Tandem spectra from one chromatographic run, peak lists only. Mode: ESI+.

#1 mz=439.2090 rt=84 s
104.107 268
105.111 17
127.040 18
136.077 20
140.068 113
140.145 15
145.029 66
146.060 164
174.058 43
177.055 491
213.126 16
279.173 32
422.208 15
439.208 999

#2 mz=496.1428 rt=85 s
86.098 29
120.082 35
126.056 40
140.070 35
146.062 125
147.078 98
161.093 30
162.056 53
190.051 30
217.100 37
259.109 161
291.748 30
294.150 47
496.142 999

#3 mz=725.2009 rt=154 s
109.028 82
127.039 58
162.055 999
163.059 95
177.055 50
190.050 380
191.053 56
194.045 93
208.060 377
209.064 36
270.075 33
316.081 46
334.091 82
352.103 54

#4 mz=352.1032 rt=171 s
81.034 20
86.097 40
97.030 42
109.030 53
120.082 48
127.040 63
147.046 45
162.055 999
163.059 96
181.086 49
190.050 195
191.056 37
208.064 136
230.140 85

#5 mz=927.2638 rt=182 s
109.029 162
127.039 83
145.029 89
146.060 432
147.044 157
162.055 999
163.061 93
174.055 189
175.039 206
177.055 368
190.050 381
192.065 118
207.065 488
208.065 225

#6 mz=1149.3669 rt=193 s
109.029 95
127.039 65
146.060 253
162.055 999
163.059 90
174.055 90
175.039 64
177.055 152
190.050 337
207.065 136
208.064 154
316.081 79
334.092 58
463.184 74

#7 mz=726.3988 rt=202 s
119.049 72
146.062 48
147.044 999
148.048 99
162.055 86
177.057 87
203.118 67
204.102 362
205.108 49
274.196 68
292.201 87
438.246 55
580.358 67
726.397 301

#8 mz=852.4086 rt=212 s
109.030 161
127.041 66
145.030 196
146.062 219
147.045 48
162.055 531
174.057 55
177.055 999
190.052 181
207.068 241
208.064 63
460.230 182
575.514 60
852.401 442

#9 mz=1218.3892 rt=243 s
81.034 34
109.028 150
117.035 23
127.039 86
145.028 198
162.055 21
169.050 61
177.033 33
177.055 999
178.058 98
285.074 27
321.097 23
345.104 23
557.164 22

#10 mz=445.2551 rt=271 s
81.070 28
105.070 216
113.001 41
119.087 39
133.065 999
169.027 34
188.143 470
189.147 74
279.127 21
335.264 47

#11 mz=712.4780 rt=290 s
81.070 42
93.070 23
95.086 47
109.101 24
119.086 49
121.101 23
250.253 57
262.253 32
280.263 999
281.266 209
298.273 108
299.276 24

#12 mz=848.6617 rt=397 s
80.055 24
81.071 29
95.086 28
96.090 17
111.023 18
117.092 42
133.087 18
146.095 40
389.213 33
447.353 23
482.313 25
501.377 18
848.661 999

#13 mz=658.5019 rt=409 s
153.093 6
182.156 7
227.092 56
269.107 17
304.119 6
322.130 21
416.247 24
434.251 78
435.261 20
546.376 153
547.380 59
548.392 8
640.523 6
658.502 999

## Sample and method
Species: Zea mays with Bacillus subtilis
Acquired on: Q-Exactive
Preparation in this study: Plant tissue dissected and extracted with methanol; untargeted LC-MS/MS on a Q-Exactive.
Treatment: Bacillus subtilis inoculation
Extract: methanol
Material: corn plant tissue
Title: Corn-Bacillus Interaction V
Keywords: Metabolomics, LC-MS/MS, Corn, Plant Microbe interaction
